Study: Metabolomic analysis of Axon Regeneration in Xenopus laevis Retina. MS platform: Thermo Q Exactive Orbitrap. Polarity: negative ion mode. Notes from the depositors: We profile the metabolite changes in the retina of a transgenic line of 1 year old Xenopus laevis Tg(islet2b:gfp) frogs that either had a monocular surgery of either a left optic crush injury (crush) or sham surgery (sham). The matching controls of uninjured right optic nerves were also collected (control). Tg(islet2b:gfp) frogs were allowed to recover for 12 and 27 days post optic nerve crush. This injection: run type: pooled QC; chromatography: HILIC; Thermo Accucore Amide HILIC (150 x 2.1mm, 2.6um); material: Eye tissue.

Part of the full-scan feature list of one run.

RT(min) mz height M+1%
7.25 210.9313 7.0e2 -
7.25 91.8757 6.1e2 -
7.28 132.8668 2.3e4 -
7.28 102.9556 2.0e4 -
7.28 208.0643 1.8e4 12
7.28 82.9707 1.6e4 -
7.28 128.9585 9.8e3 -
7.28 82.9529 8.2e3 -
7.28 104.9527 6.2e3 -
7.28 189.9310 5.4e3 -
7.28 92.9268 5.4e3 -
7.28 248.8871 5.2e3 -
7.28 218.0932 5.1e3 -
7.28 89.0232 4.6e3 -
7.28 136.8621 4.2e3 -
7.28 172.9406 3.8e3 -
7.28 93.0067 3.6e3 -
7.28 94.9239 3.3e3 -
7.28 84.9499 2.9e3 -
7.28 179.9021 2.0e3 -
7.28 238.8583 1.5e3 -
7.28 256.0496 1.3e3 -
7.28 384.8626 1.1e3 -
7.28 207.8364 1.1e3 -
7.28 364.8780 1.0e3 -
7.28 75.0075 1.0e3 -
7.28 181.8993 9.9e2 -
7.28 394.8911 9.5e2 -
7.28 87.7191 9.1e2 -
7.28 135.9700 7.2e2 -
7.28 197.9627 7.1e2 -
7.28 250.1119 7.0e2 -
7.28 144.9909 6.1e2 -
7.28 442.8942 5.8e2 -
7.28 170.8325 5.8e2 -
7.28 146.9650 5.6e2 -
7.28 381.1604 5.5e2 -
7.28 223.0498 5.4e2 -
7.30 180.8990 1.1e4 -
7.30 170.9435 9.8e3 -
7.30 105.0182 9.2e3 -
7.30 258.9161 8.3e3 -
7.30 158.8459 7.6e3 -
7.30 174.9554 5.4e3 -
7.30 204.9437 4.2e3 -
7.30 235.0836 3.5e3 -
7.30 129.9748 3.2e3 -
7.30 127.0002 3.0e3 -
7.30 91.0041 2.8e3 -
7.30 228.9027 2.8e3 -
7.30 257.9191 2.6e3 -
7.30 240.9287 2.3e3 -
7.30 119.9459 1.8e3 -
7.30 296.8906 1.6e3 -
7.30 189.8575 7.3e2 -
7.30 142.9952 6.0e2 -
7.33 170.8701 2.1e4 -
7.33 172.8672 1.4e4 -
7.33 136.8621 6.9e3 -
7.33 146.9377 4.5e3 -
7.33 166.8324 4.4e3 -
7.33 326.9036 4.0e3 -
7.33 384.9358 3.8e3 -
7.33 137.0082 3.7e3 -
7.33 163.8387 3.0e3 -
7.33 174.8643 2.4e3 -
7.33 128.8770 2.2e3 -
7.33 316.8747 1.9e3 -
7.33 188.9325 1.5e3 -
7.33 330.9639 1.4e3 -
7.33 325.9067 1.2e3 -
7.33 188.9712 9.1e2 -
7.35 87.7212 4.1e2 -
7.43 132.8668 8.2e3 -
7.43 441.3822 3.7e2 -
7.46 82.9528 2.1e3 -
7.48 180.9724 2.2e4 -
7.48 164.8354 1.7e4 -
7.48 82.9706 1.1e4 -
7.48 128.9585 6.8e3 -
7.48 104.9527 4.3e3 -
7.48 92.9268 3.5e3 -
7.48 248.8871 2.6e3 -
7.48 158.9903 2.5e3 -
7.48 172.9406 1.9e3 -
7.48 150.8856 7.1e2 -
7.48 167.9310 6.6e2 -
7.48 220.8709 5.9e2 -
7.48 217.0295 5.7e2 -
7.48 170.8325 5.6e2 -
7.48 400.9096 5.5e2 -
7.48 211.0648 4.8e2 -
7.48 231.0816 3.7e2 -
7.51 105.0181 5.8e3 -
7.51 89.0231 3.1e3 -
7.51 94.9238 2.4e3 -
7.51 84.9499 2.3e3 -
7.51 107.9927 1.7e3 -
7.51 75.0075 9.0e2 -
7.51 789.4092 7.9e2 -
